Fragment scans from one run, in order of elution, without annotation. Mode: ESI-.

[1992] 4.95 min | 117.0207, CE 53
++++ [50-100%]: m/z 73.0297
++ [5-20%]: m/z 117.0211	79.2106	88.5566	77.5387	70.9552

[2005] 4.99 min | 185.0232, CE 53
++++ [50-100%]: m/z 68.9960
+++ [20-50%]: m/z 91.9924	80.0903	139.1123
++ [5-20%]: m/z 68.8866

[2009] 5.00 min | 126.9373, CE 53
++++ [50-100%]: m/z 82.9466
++ [5-20%]: m/z 91.9906	89.0323

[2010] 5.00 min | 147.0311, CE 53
++++ [50-100%]: m/z 59.0138
+++ [20-50%]: m/z 59.7632	79.4809	89.2704	111.5832	73.9840	97.5066	115.3677	64.8541	69.6870	53.7706

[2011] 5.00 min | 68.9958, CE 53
++++ [50-100%]: m/z 60.0859	62.4655	63.9608	60.2174	51.0211

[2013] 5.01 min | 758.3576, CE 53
++++ [50-100%]: m/z 79.9578	514.2850
++ [5-20%]: m/z 80.9657	106.9822
+ [0-5%]: m/z 91.9888	124.0087

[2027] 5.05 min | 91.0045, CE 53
++++ [50-100%]: m/z 84.0247	66.4995	61.8206	54.3205	53.9557	51.9151

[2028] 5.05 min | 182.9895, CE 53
++++ [50-100%]: m/z 68.9959
+++ [20-50%]: m/z 112.9871

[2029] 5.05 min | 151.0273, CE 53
++++ [50-100%]: m/z 109.0250
+++ [20-50%]: m/z 91.9923	108.0216	109.0184
++ [5-20%]: m/z 131.9687	67.0018	82.0124	63.0848

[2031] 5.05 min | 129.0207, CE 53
++++ [50-100%]: m/z 91.9910	85.0303	84.9440
+++ [20-50%]: m/z 119.5812	102.2861	65.5383	53.5027

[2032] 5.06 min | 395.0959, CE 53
++++ [50-100%]: m/z 151.0275	108.0217	91.9928
++ [5-20%]: m/z 65.9987	159.1467	233.8469

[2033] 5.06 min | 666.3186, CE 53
++++ [50-100%]: m/z 79.9578	514.2847
++ [5-20%]: m/z 80.9657	106.9821
+ [0-5%]: m/z 124.0089	91.9896	666.3208

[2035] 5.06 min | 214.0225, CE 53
++++ [50-100%]: m/z 61.9883
+++ [20-50%]: m/z 91.9904
++ [5-20%]: m/z 108.0217	151.0276	129.8705	83.0049	56.0199

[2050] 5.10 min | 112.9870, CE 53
++++ [50-100%]: m/z 68.9959
+ [0-5%]: m/z 112.9870

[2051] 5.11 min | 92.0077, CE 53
++++ [50-100%]: m/z 54.3059	60.2385

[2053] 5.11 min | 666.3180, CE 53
++++ [50-100%]: m/z 79.9578	515.2880
++ [5-20%]: m/z 514.2852	80.9656	106.9823
+ [0-5%]: m/z 91.9930	91.9882	494.0297

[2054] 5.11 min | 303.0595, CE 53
++++ [50-100%]: m/z 151.0276	108.0216	91.9923
++ [5-20%]: m/z 65.9988	252.7464	97.8654	190.9835

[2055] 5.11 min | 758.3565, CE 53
++++ [50-100%]: m/z 79.9578	515.2875
+++ [20-50%]: m/z 514.2850
++ [5-20%]: m/z 80.9658	106.9821
+ [0-5%]: m/z 124.0090

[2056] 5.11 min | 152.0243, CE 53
++++ [50-100%]: m/z 109.0252	91.9910
+++ [20-50%]: m/z 108.0217
++ [5-20%]: m/z 109.0187	65.9987	67.0020	58.9621

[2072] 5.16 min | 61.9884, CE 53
++++ [50-100%]: m/z 61.9884

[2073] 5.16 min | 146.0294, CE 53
++++ [50-100%]: m/z 91.9890
+++ [20-50%]: m/z 108.5021	84.2266	94.0368	80.5891	50.0700

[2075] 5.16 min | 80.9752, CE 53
++++ [50-100%]: m/z 51.1681	51.7182	64.4322

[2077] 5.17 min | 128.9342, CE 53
++++ [50-100%]: m/z 84.9437	85.0301	91.9902
+++ [20-50%]: m/z 63.0516

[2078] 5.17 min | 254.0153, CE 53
++++ [50-100%]: m/z 61.9884
++ [5-20%]: m/z 84.2457	114.0564	80.4337	58.3967	92.1347

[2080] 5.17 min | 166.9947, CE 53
++++ [50-100%]: m/z 68.9960
+++ [20-50%]: m/z 92.4119	165.2539	121.0481	50.3005	53.3814

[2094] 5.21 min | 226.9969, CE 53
++++ [50-100%]: m/z 189.2874	214.3143	103.4950	78.4892	54.4914	52.2876	52.1272

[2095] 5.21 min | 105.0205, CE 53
++++ [50-100%]: m/z 105.0205
+++ [20-50%]: m/z 72.9933	75.0090	59.0139
++ [5-20%]: m/z 81.0244

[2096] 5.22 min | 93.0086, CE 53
++++ [50-100%]: m/z 65.0149	93.0107
+++ [20-50%]: m/z 59.0089

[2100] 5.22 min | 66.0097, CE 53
++++ [50-100%]: m/z 66.0098
+ [0-5%]: m/z 56.2293

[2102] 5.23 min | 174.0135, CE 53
++++ [50-100%]: m/z 91.9912	86.0338	69.0544
+++ [20-50%]: m/z 50.9118

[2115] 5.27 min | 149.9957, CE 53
++++ [50-100%]: m/z 149.9961	91.9897
+++ [20-50%]: m/z 106.0059	106.8629	139.9378

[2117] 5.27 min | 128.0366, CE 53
++++ [50-100%]: m/z 128.0371
++ [5-20%]: m/z 71.6567	106.7290	79.7518	91.9891	73.3459

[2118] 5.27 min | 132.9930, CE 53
++++ [50-100%]: m/z 68.9960
++ [5-20%]: m/z 115.0056	91.9936	55.9812	68.9462	72.9939

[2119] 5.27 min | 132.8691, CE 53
++++ [50-100%]: m/z 68.9958
+++ [20-50%]: m/z 91.9888	132.8697
++ [5-20%]: m/z 112.9872	51.9264

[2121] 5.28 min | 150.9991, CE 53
++++ [50-100%]: m/z 108.0217
+++ [20-50%]: m/z 65.9985
++ [5-20%]: m/z 126.0324

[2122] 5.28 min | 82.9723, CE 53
++++ [50-100%]: m/z 78.9338	81.0171

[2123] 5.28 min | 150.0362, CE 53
++++ [50-100%]: m/z 106.0059	90.9622
+++ [20-50%]: m/z 119.8421	95.9536

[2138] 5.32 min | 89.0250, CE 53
++++ [50-100%]: m/z 89.0251
+ [0-5%]: m/z 76.0916	80.7060	76.0512	62.5755	55.7152

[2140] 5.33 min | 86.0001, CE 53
++++ [50-100%]: m/z 86.0002
++ [5-20%]: m/z 72.4753	53.2796	53.5978

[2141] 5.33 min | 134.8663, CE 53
++++ [50-100%]: m/z 134.8669	92.0262
+++ [20-50%]: m/z 65.0146	91.9939	91.9880
++ [5-20%]: m/z 110.9757	99.0363	104.9791

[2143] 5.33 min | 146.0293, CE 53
++++ [50-100%]: m/z 91.9900	110.0366	130.9679	130.9592

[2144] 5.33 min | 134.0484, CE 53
++++ [50-100%]: m/z 91.9900	134.0486
+++ [20-50%]: m/z 117.1427	53.0211	57.0191

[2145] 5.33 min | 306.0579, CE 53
++++ [50-100%]: m/z 61.9884	293.2190	270.0420	133.1142

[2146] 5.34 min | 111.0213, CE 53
++++ [50-100%]: m/z 65.0169	65.1206	85.9077	54.7004	51.0011

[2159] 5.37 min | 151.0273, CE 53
++++ [50-100%]: m/z 151.0276	108.0217
+++ [20-50%]: m/z 65.9989
++ [5-20%]: m/z 91.9903	91.9129

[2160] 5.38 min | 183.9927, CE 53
++++ [50-100%]: m/z 68.9959
+++ [20-50%]: m/z 69.9994
++ [5-20%]: m/z 113.9905	112.9868	107.9395	62.9293

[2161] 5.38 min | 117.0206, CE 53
++++ [50-100%]: m/z 73.0297
+++ [20-50%]: m/z 117.0210
++ [5-20%]: m/z 91.9891	91.9941	51.9440

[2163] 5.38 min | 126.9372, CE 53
++++ [50-100%]: m/z 82.9466
+++ [20-50%]: m/z 91.9910	94.8514	77.3337	75.6120	64.1261

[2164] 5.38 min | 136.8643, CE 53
++++ [50-100%]: m/z 136.8636	107.8849	77.4405	72.5927	58.7065	57.3452

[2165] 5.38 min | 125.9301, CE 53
++++ [50-100%]: m/z 91.9917
+++ [20-50%]: m/z 122.3667	55.8272	116.0028	60.3201

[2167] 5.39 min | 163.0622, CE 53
++++ [50-100%]: m/z 52.2236	75.1488	146.7603	73.5704	51.1881	56.4165

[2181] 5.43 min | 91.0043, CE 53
++++ [50-100%]: m/z 57.1425	81.2077	51.5377

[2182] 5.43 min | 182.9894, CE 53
++++ [50-100%]: m/z 68.9959
+++ [20-50%]: m/z 112.9871

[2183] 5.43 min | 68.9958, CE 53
++++ [50-100%]: m/z 61.1334	64.0671

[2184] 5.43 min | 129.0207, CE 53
++++ [50-100%]: m/z 84.9437	85.0301
+++ [20-50%]: m/z 91.9902	63.0293	58.8965	99.1353

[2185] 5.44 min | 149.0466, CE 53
++++ [50-100%]: m/z 120.7604	60.2520

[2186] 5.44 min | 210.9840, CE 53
++++ [50-100%]: m/z 107.8669	207.8126	70.4067	123.6540	61.0347	60.5074	60.1987	53.5633

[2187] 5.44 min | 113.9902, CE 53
++++ [50-100%]: m/z 91.9924	68.9960	69.9995	58.9337

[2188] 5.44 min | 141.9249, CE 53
++++ [50-100%]: m/z 99.9268	91.9905	110.3425
+++ [20-50%]: m/z 129.1858	137.7455	58.6445	52.7086

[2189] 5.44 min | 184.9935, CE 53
++++ [50-100%]: m/z 68.9959
+++ [20-50%]: m/z 59.8711	155.5632	102.1616	69.9236	75.8608	63.3127	73.6748	158.6549	62.4785	84.6896	58.0674

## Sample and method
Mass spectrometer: Thermo Q Exactive Orbitrap
Study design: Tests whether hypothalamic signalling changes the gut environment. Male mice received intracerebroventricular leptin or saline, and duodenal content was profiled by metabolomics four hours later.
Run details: run type: pooled QC; chromatography: HILIC; Merck SeQuant ZIC-HILIC (150 x 2.1 mm, 5 µm); sample source: Quality Control; material: Duodenum
Project: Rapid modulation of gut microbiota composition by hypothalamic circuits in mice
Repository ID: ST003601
